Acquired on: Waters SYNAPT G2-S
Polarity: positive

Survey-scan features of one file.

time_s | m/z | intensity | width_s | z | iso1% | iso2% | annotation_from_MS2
333 | 474.173 | 2.1e4 | 20 | - | - | - |
333 | 328.212 | 1.3e4 | 17 | - | - | - |
338 | 310.201 | 4.4e5 | 13 | 1 | 16 | - | C17H28NO4+
338 | 222.110 | 2.4e4 | 17 | - | - | - |
338 | 125.097 | 6.4e3 | 13 | - | - | - |
338 | 332.184 | 6.0e3 | 17 | - | - | - |
341 | 454.207 | 4.6e5 | 12 | - | - | - | C22H32NO9+
341 | 369.152 | 3.9e4 | 17 | - | - | - |
341 | 311.147 | 8.2e3 | 12 | - | - | - |
341 | 269.136 | 6.0e3 | 17 | - | - | - |
341 | 486.233 | 5.1e3 | 25 | - | - | - |
346 | 267.122 | 8.2e4 | 16 | - | - | - |
346 | 298.201 | 3.5e4 | 12 | 1 | 16 | - |
346 | 341.121 | 2.6e4 | 29 | - | - | - |
346 | 186.020 | 2.2e4 | 16 | - | - | - |
346 | 207.102 | 1.3e4 | 25 | - | - | - |
346 | 249.112 | 9.8e3 | 16 | - | - | - |
346 | 372.238 | 7.3e3 | 16 | - | - | - |
346 | 561.229 | 5.7e3 | 37 | - | - | - |
346 | 203.107 | 4.9e3 | 20 | - | - | - |
346 | 189.091 | 4.8e3 | 29 | - | - | - |
346 | 367.172 | 4.3e3 | 29 | - | - | - |
346 | 221.117 | 4.0e3 | 21 | - | - | - |
350 | 565.261 | 9.8e4 | 25 | - | - | - |
350 | 331.228 | 7.6e4 | 17 | - | - | - | C21H31O3+
350 | 450.176 | 2.7e4 | 12 | - | - | - |
350 | 313.215 | 2.1e4 | 34 | - | - | - |
350 | 385.147 | 5.5e3 | 33 | - | - | - |
350 | 473.199 | 4.8e3 | 16 | - | - | - |
350 | 229.143 | 4.1e3 | 17 | - | - | - |
353 | 330.228 | 9.2e4 | 12 | - | - | - |
353 | 469.204 | 2.3e4 | 21 | - | - | - |
353 | 431.184 | 2.1e4 | 16 | - | - | - |
353 | 451.158 | 1.7e4 | 12 | - | - | - |
353 | 463.157 | 1.2e4 | 12 | 1 | 24 | - |
353 | 295.206 | 8.2e3 | 29 | - | - | - |
353 | 293.173 | 5.2e3 | 17 | - | - | - |
353 | 137.060 | 4.9e3 | 21 | - | - | - |
353 | 411.199 | 4.4e3 | 21 | - | - | - |
358 | 278.175 | 2.3e5 | 17 | - | - | - |
358 | 253.144 | 1.5e5 | 17 | - | - | - |
358 | 314.223 | 1.3e5 | 17 | - | - | - |
358 | 454.207 | 8.4e4 | 17 | - | - | - |
358 | 455.223 | 7.0e4 | 17 | - | - | - |
358 | 476.189 | 6.0e4 | 17 | - | - | - |
358 | 435.199 | 4.2e4 | 17 | - | - | - |
358 | 123.117 | 3.0e4 | 17 | - | - | - |
358 | 275.126 | 2.0e4 | 21 | - | - | - |
358 | 334.200 | 1.8e4 | 21 | - | - | - |
358 | 286.202 | 1.5e4 | 17 | - | - | - |
358 | 151.112 | 1.2e4 | 34 | - | - | - |
358 | 201.164 | 9.7e3 | 17 | - | - | - |
358 | 180.102 | 8.1e3 | 29 | - | - | - |
358 | 263.089 | 6.7e3 | 24 | - | - | - |
358 | 427.157 | 4.5e3 | 21 | - | - | - |
362 | 251.128 | 1.2e5 | 29 | 1 | 14 | - |
362 | 308.186 | 2.6e4 | 13 | 1 | 24 | - |
362 | 455.189 | 2.4e4 | 17 | 1 | 20 | - |
362 | 273.110 | 1.7e4 | 17 | - | - | - |
362 | 332.185 | 1.6e4 | 17 | - | - | - |
362 | 131.086 | 1.1e4 | 26 | - | - | - |
362 | 453.209 | 7.0e3 | 74 | - | - | - |
362 | 144.103 | 5.1e3 | 55 | - | - | - |
362 | 105.071 | 4.8e3 | 38 | - | - | - |
362 | 413.215 | 4.0e3 | 33 | - | - | - |
367 | 300.217 | 7.0e5 | 21 | 1 | 14 | - |
367 | 464.191 | 2.9e5 | 13 | 1 | 22 | - | C23H30NO9+
367 | 566.265 | 5.4e4 | 34 | - | - | - |
367 | 288.159 | 3.4e4 | 38 | - | - | - |
367 | 271.206 | 2.6e4 | 41 | - | - | - |
367 | 507.258 | 2.1e4 | 26 | - | - | - |
367 | 332.231 | 2.0e4 | 33 | - | - | - |
367 | 291.119 | 1.4e4 | 22 | - | - | - |
367 | 145.065 | 1.1e4 | 17 | - | - | - |
367 | 269.190 | 1.0e4 | 38 | - | - | - |
367 | 478.171 | 9.7e3 | 38 | - | - | - |
367 | 255.211 | 9.6e3 | 22 | - | - | - |
367 | 581.229 | 7.7e3 | 29 | - | - | - |
367 | 429.173 | 7.4e3 | 22 | - | - | - |
367 | 139.112 | 6.7e3 | 29 | - | - | - |
367 | 217.159 | 4.9e3 | 22 | - | - | - |
367 | 203.070 | 4.7e3 | 42 | - | - | - |
367 | 283.206 | 4.3e3 | 34 | - | - | - |
370 | 457.204 | 4.0e5 | 12 | - | - | - |
370 | 475.247 | 3.6e4 | 13 | - | - | - |
370 | 459.212 | 1.9e4 | 29 | - | - | - |
370 | 281.172 | 1.5e4 | 12 | - | - | - |
370 | 374.254 | 1.4e4 | 38 | - | - | - |
370 | 217.032 | 9.0e3 | 17 | - | - | - |
370 | 479.186 | 8.3e3 | 26 | - | - | - |
370 | 527.245 | 7.2e3 | 29 | - | - | - |
370 | 381.190 | 6.2e3 | 26 | - | - | - |
370 | 297.221 | 6.2e3 | 34 | - | - | - |
370 | 187.148 | 5.5e3 | 17 | - | - | - |
370 | 318.211 | 4.4e3 | 24 | - | - | - |
370 | 325.199 | 4.1e3 | 21 | - | - | - |
375 | 310.202 | 4.8e6 | 29 | 1 | 20 | - |
375 | 365.120 | 1.5e5 | 12 | 1 | 15 | - |
375 | 563.245 | 1.1e5 | 16 | - | - | - | C27H40NaO11+
375 | 347.221 | 7.4e4 | 24 | - | - | - |
375 | 411.162 | 4.7e4 | 16 | 1 | 21 | - |
375 | 329.211 | 4.4e4 | 24 | - | - | - |
375 | 490.264 | 3.6e4 | 12 | - | - | - |
375 | 121.102 | 3.0e4 | 16 | - | - | - |
375 | 199.022 | 2.7e4 | 24 | - | - | - |
375 | 149.097 | 2.3e4 | 16 | - | - | - |
375 | 281.136 | 1.5e4 | 26 | - | - | - |
375 | 189.089 | 1.5e4 | 16 | - | - | - |
375 | 235.131 | 1.4e4 | 16 | - | - | - |
375 | 409.147 | 1.2e4 | 21 | 1 | 18 | - |
375 | 165.091 | 4.8e3 | 41 | - | - | - |
375 | 195.138 | 4.4e3 | 21 | - | - | - |
375 | 299.201 | 4.1e3 | 38 | - | - | - |
379 | 274.144 | 2.5e5 | 17 | - | - | - | C16H20NO3+
379 | 278.175 | 8.1e4 | 21 | - | - | - |
379 | 505.240 | 2.1e4 | 17 | - | - | - |
379 | 253.195 | 2.1e4 | 21 | - | - | - |
379 | 358.258 | 2.0e4 | 24 | - | - | - |
379 | 189.055 | 1.5e4 | 29 | - | - | - |
379 | 295.151 | 1.1e4 | 17 | - | - | - |
379 | 465.247 | 7.3e3 | 12 | - | - | - |
379 | 133.102 | 6.6e3 | 46 | - | - | - |
379 | 333.244 | 5.8e3 | 17 | - | - | - |
379 | 297.167 | 5.7e3 | 24 | - | - | - |
379 | 461.179 | 5.4e3 | 26 | - | - | - |
379 | 342.227 | 5.3e3 | 21 | - | - | - |
383 | 336.217 | 2.4e5 | 16 | - | - | - |
383 | 201.055 | 1.6e5 | 16 | - | - | - |
383 | 367.136 | 6.4e4 | 12 | 1 | 18 | - |
383 | 354.227 | 1.7e4 | 24 | 1 | 21 | - |
383 | 115.055 | 9.0e3 | 16 | - | - | - |
383 | 349.198 | 7.6e3 | 16 | - | - | - |
383 | 424.198 | 5.7e3 | 29 | - | - | - |
383 | 310.141 | 5.3e3 | 29 | - | - | - |
383 | 191.106 | 4.7e3 | 29 | - | - | - |
383 | 147.081 | 4.5e3 | 33 | - | - | - |
388 | 356.243 | 3.7e5 | 13 | 1 | 17 | - |
388 | 413.178 | 7.6e4 | 17 | 1 | 18 | - |
388 | 287.200 | 5.2e4 | 21 | - | - | - |
388 | 503.224 | 4.6e4 | 21 | - | - | - |
388 | 330.227 | 4.0e4 | 9 | - | - | - |
388 | 549.266 | 2.5e4 | 21 | 1 | 26 | - |
388 | 435.198 | 2.3e4 | 17 | - | - | - |
388 | 400.269 | 1.8e4 | 17 | - | - | - |
388 | 551.281 | 1.1e4 | 26 | - | - | - |
388 | 237.147 | 1.1e4 | 17 | - | - | - |
388 | 389.120 | 9.9e3 | 17 | - | - | - |
388 | 201.164 | 8.6e3 | 17 | - | - | - |
388 | 293.136 | 8.4e3 | 33 | - | - | - |
388 | 372.274 | 6.2e3 | 21 | - | - | - |
388 | 338.140 | 6.0e3 | 26 | - | - | - |
388 | 397.183 | 5.8e3 | 21 | - | - | - |
388 | 265.141 | 5.2e3 | 21 | - | - | - |
388 | 509.273 | 4.9e3 | 38 | - | - | - |
388 | 145.102 | 4.3e3 | 62 | - | - | - |
391 | 529.261 | 4.9e4 | 17 | 1 | 23 | - |
391 | 344.243 | 2.7e4 | 26 | - | - | - |
391 | 153.128 | 2.5e4 | 17 | - | - | - |
391 | 135.117 | 1.4e4 | 17 | - | - | - |
391 | 412.284 | 1.3e4 | 17 | - | - | - |
391 | 314.175 | 9.6e3 | 34 | 1 | 25 | - |
391 | 533.234 | 7.3e3 | 12 | - | - | - |
391 | 317.211 | 6.9e3 | 26 | - | - | - |
391 | 437.178 | 6.8e3 | 38 | 1 | 28 | - |
391 | 481.204 | 5.2e3 | 37 | - | - | - |
391 | 425.177 | 5.0e3 | 26 | - | - | - |
391 | 277.216 | 4.6e3 | 22 | - | - | - |
396 | 451.193 | 7.1e4 | 17 | 1 | 22 | - |
396 | 448.305 | 6.1e4 | 21 | - | - | - |
396 | 439.194 | 1.3e4 | 33 | 1 | 24 | - |
396 | 355.263 | 1.2e4 | 24 | - | - | - |
396 | 275.162 | 9.4e3 | 17 | - | - | - |
396 | 279.157 | 8.0e3 | 33 | - | - | - |
396 | 360.217 | 7.7e3 | 38 | - | - | - |
396 | 465.172 | 6.3e3 | 38 | - | - | - |
396 | 411.198 | 6.2e3 | 17 | - | - | - |
396 | 433.183 | 5.4e3 | 17 | - | - | - |
396 | 235.170 | 5.0e3 | 21 | - | - | - |
396 | 189.164 | 4.8e3 | 33 | - | - | - |
396 | 353.157 | 4.3e3 | 22 | - | - | - |
400 | 314.233 | 2.5e6 | 13 | 1 | 16 | - |
400 | 255.159 | 9.0e4 | 13 | - | - | - |
400 | 459.219 | 3.5e4 | 17 | - | - | - | C20H36NaO10+
400 | 476.191 | 2.2e4 | 21 | 1 | 27 | - |
400 | 430.295 | 1.5e4 | 34 | 1 | 33 | - |
400 | 295.152 | 1.4e4 | 17 | - | - | - |
400 | 316.193 | 1.3e4 | 17 | - | - | - |
400 | 504.185 | 1.0e4 | 21 | - | - | - |
400 | 277.141 | 8.8e3 | 37 | - | - | - |
400 | 483.219 | 6.6e3 | 33 | - | - | - |
400 | 407.203 | 5.3e3 | 17 | - | - | - |
400 | 204.087 | 4.6e3 | 21 | - | - | - |
400 | 465.136 | 4.2e3 | 21 | - | - | - |
405 | 358.259 | 2.6e5 | 12 | - | - | - |
405 | 391.136 | 3.0e4 | 16 | - | - | - |
405 | 175.112 | 5.1e3 | 16 | - | - | - |
405 | 428.279 | 4.9e3 | 24 | - | - | - |
405 | 215.105 | 4.9e3 | 26 | - | - | - |
405 | 257.156 | 4.7e3 | 26 | - | - | - |
405 | 486.281 | 4.1e3 | 21 | - | - | - |
408 | 453.173 | 6.3e4 | 17 | - | - | - |
408 | 237.149 | 3.6e4 | 17 | - | - | - |
408 | 519.220 | 2.6e4 | 25 | - | - | - |
408 | 487.230 | 1.6e4 | 21 | - | - | - |
408 | 219.175 | 1.4e4 | 21 | - | - | - |
408 | 357.278 | 1.2e4 | 21 | - | - | - |
408 | 591.312 | 1.2e4 | 21 | - | - | - |
408 | 165.092 | 8.8e3 | 17 | - | - | - |
408 | 319.190 | 7.7e3 | 17 | - | - | - |
408 | 359.185 | 5.7e3 | 34 | - | - | - |
408 | 384.274 | 5.5e3 | 29 | - | - | - |
408 | 465.209 | 4.9e3 | 33 | - | - | - |
408 | 561.340 | 4.4e3 | 29 | - | - | - |
408 | 324.121 | 4.2e3 | 21 | - | - | - |
408 | 353.194 | 4.1e3 | 34 | - | - | - |
408 | 382.259 | 4.0e3 | 21 | - | - | - |
412 | 441.209 | 5.9e4 | 16 | 1 | 20 | - |
412 | 412.284 | 4.7e4 | 12 | - | - | - |
412 | 648.334 | 3.7e4 | 25 | - | - | - |
412 | 257.226 | 3.0e4 | 29 | - | - | - |
412 | 300.159 | 2.2e4 | 34 | - | - | - |
412 | 323.184 | 8.2e3 | 16 | - | - | - |
412 | 265.178 | 7.6e3 | 16 | - | - | - |
412 | 283.242 | 6.4e3 | 29 | - | - | - |
412 | 161.133 | 4.6e3 | 25 | - | - | - |
417 | 328.249 | 1.3e5 | 17 | - | - | - |
417 | 553.294 | 1.0e5 | 12 | - | - | - |
417 | 369.152 | 4.0e4 | 12 | - | - | - |
417 | 415.193 | 4.0e4 | 33 | - | - | - |
417 | 251.128 | 2.8e4 | 13 | - | - | - |
417 | 485.236 | 2.7e4 | 12 | - | - | - |
417 | 340.249 | 2.1e4 | 17 | - | - | - |
417 | 317.251 | 1.9e4 | 21 | - | - | - |
417 | 322.141 | 1.7e4 | 25 | 1 | 20 | - |
417 | 233.191 | 1.2e4 | 29 | - | - | - |
417 | 432.310 | 1.1e4 | 37 | - | - | - |
417 | 651.371 | 8.3e3 | 25 | - | - | - |
417 | 261.110 | 7.4e3 | 33 | - | - | - |
417 | 511.251 | 7.3e3 | 17 | 1 | 34 | - |
417 | 227.071 | 6.9e3 | 16 | - | - | - |
417 | 416.246 | 6.4e3 | 33 | - | - | - |
417 | 465.245 | 5.4e3 | 21 | - | - | - |
417 | 309.205 | 4.0e3 | 29 | - | - | - |
417 | 409.220 | 4.0e3 | 54 | - | - | - |
420 | 414.300 | 1.5e5 | 17 | 1 | 26 | - |
420 | 437.214 | 9.2e4 | 17 | 1 | 19 | - |
420 | 454.292 | 8.7e4 | 21 | - | - | - | C26H41NNaO4+
420 | 489.245 | 4.4e4 | 21 | - | - | - |
420 | 255.211 | 3.9e4 | 17 | - | - | - |
420 | 431.243 | 3.3e4 | 22 | - | - | - |
420 | 413.178 | 3.1e4 | 17 | - | - | - |
420 | 393.152 | 1.8e4 | 13 | - | - | - |
420 | 479.226 | 1.4e4 | 21 | - | - | - |
420 | 523.251 | 1.1e4 | 17 | - | - | - |
420 | 455.225 | 9.8e3 | 17 | - | - | - |
420 | 203.179 | 8.3e3 | 17 | - | - | - |
420 | 339.268 | 7.5e3 | 22 | - | - | - |
420 | 163.149 | 5.8e3 | 24 | - | - | - |
425 | 325.163 | 6.6e3 | 24 | - | - | - |
429 | 555.309 | 1.6e5 | 17 | - | - | - |
429 | 342.264 | 2.4e4 | 17 | - | - | - |
434 | 470.287 | 1.2e5 | 15 | - | - | - |
434 | 468.272 | 2.4e4 | 25 | - | - | - |
434 | 357.278 | 1.3e4 | 15 | - | - | - |
434 | 355.263 | 1.3e4 | 15 | - | - | - |
434 | 373.273 | 4.9e3 | 15 | - | - | - |
434 | 339.177 | 4.5e3 | 24 | - | - | - |
434 | 523.287 | 4.3e3 | 15 | - | - | - |
437 | 513.266 | 7.0e4 | 17 | - | - | - |
437 | 279.232 | 1.1e4 | 20 | - | - | - |
437 | 337.235 | 6.0e3 | 29 | - | - | - |
437 | 535.249 | 4.8e3 | 15 | - | - | - |
437 | 455.263 | 4.0e3 | 20 | - | - | - |
441 | 288.290 | 2.1e4 | 15 | - | - | - |
441 | 419.203 | 8.2e3 | 15 | - | - | - |
441 | 477.209 | 4.5e3 | 24 | - | - | - |
441 | 217.032 | 4.4e3 | 15 | - | - | - |
449 | 416.316 | 6.4e4 | 20 | - | - | - | C26H42NO3+
449 | 405.225 | 6.5e3 | 17 | 1 | 30 | - |
449 | 237.149 | 6.2e3 | 21 | - | - | - |
454 | 449.250 | 1.1e4 | 17 | - | - | - |
454 | 493.276 | 8.6e3 | 17 | 1 | 28 | - |
457 | 400.246 | 4.8e4 | 25 | - | - | - |
457 | 209.117 | 1.5e4 | 17 | - | - | - |
462 | 219.174 | 4.5e3 | 20 | - | - | - |
469 | 316.321 | 6.9e3 | 20 | - | - | - |
482 | 337.105 | 1.8e4 | 13 | - | - | - |
482 | 307.188 | 4.6e3 | 16 | - | - | - |
490 | 359.240 | 7.3e3 | 23 | 1 | 21 | - |
490 | 332.331 | 4.1e3 | 15 | - | - | - |
494 | 495.233 | 1.6e4 | 16 | - | - | - |
502 | 466.292 | 5.2e4 | 28 | - | - | - | LPE 17:1, C22H44NO7P [M+H]+
502 | 488.274 | 4.3e4 | 20 | - | - | - |
502 | 510.256 | 1.5e4 | 25 | - | - | - |
505 | 289.154 | 1.9e4 | 16 | - | - | - |
505 | 235.169 | 4.8e3 | 20 | - | - | - |
513 | 365.136 | 9.4e4 | 16 | 1 | 19 | - |
518 | 269.209 | 1.1e4 | 20 | - | - | - |
518 | 313.234 | 9.5e3 | 20 | - | - | - |
518 | 335.219 | 7.8e3 | 15 | - | - | - |
522 | 335.125 | 2.0e4 | 17 | 1 | 19 | - |
522 | 351.099 | 4.8e3 | 17 | 1 | 23 | - |
525 | 301.141 | 6.2e4 | 12 | - | - | - |
538 | 283.224 | 1.3e4 | 17 | - | - | - |
538 | 327.251 | 4.9e3 | 17 | - | - | - |
538 | 228.232 | 4.0e3 | 17 | - | - | - |
542 | 331.224 | 1.7e4 | 17 | 1 | 2 | - |
542 | 313.214 | 9.1e3 | 17 | 1 | 22 | - |
542 | 551.354 | 4.4e3 | 20 | - | - | - |
546 | 309.204 | 2.0e4 | 12 | - | - | - |
558 | 341.266 | 8.2e4 | 16 | 1 | 19 | - |
558 | 297.240 | 6.2e4 | 16 | 1 | 16 | - |
558 | 385.292 | 4.9e4 | 28 | - | - | - |
558 | 429.318 | 2.4e4 | 16 | - | - | - |
558 | 473.345 | 4.5e3 | 16 | - | - | - |
562 | 144.102 | 4.6e3 | 79 | 1 | 8 | - |
570 | 311.256 | 5.4e4 | 16 | 1 | 19 | 2 |
570 | 355.282 | 1.4e4 | 16 | 1 | 19 | - |
570 | 170.097 | 5.9e3 | 144 | 1 | 19 | - |
575 | 337.235 | 7.7e3 | 12 | - | - | - |
575 | 229.141 | 5.0e3 | 269 | - | - | - |
575 | 443.334 | 4.4e3 | 15 | 1 | 25 | - |
575 | 399.307 | 4.2e3 | 15 | 1 | 22 | - |
575 | 487.360 | 4.2e3 | 20 | 1 | 32 | - |
578 | 173.079 | 1.0e4 | 256 | - | - | - |
586 | 325.271 | 8.6e3 | 16 | 1 | 17 | - |
594 | 369.297 | 6.8e3 | 16 | - | - | - |
633 | 413.266 | 2.1e4 | 16 | 1 | 24 | - |
661 | 441.297 | 5.4e3 | 28 | 1 | 30 | 5 |
700 | 610.183 | 5.0e3 | 20 | 1 | 47 | 41 |
732 | 685.434 | 5.7e3 | 13 | 1 | 44 | - |
796 | 124.088 | 1.4e4 | 244 | 1 | 5 | - |
796 | 217.105 | 6.3e3 | 261 | - | - | - |
799 | 216.923 | 5.8e3 | 20 | - | - | - |
799 | 230.141 | 5.4e3 | 17 | - | - | - |
807 | 101.950 | 4.1e3 | 13 | - | - | - |
827 | 113.964 | 1.4e4 | 44 | - | - | - |
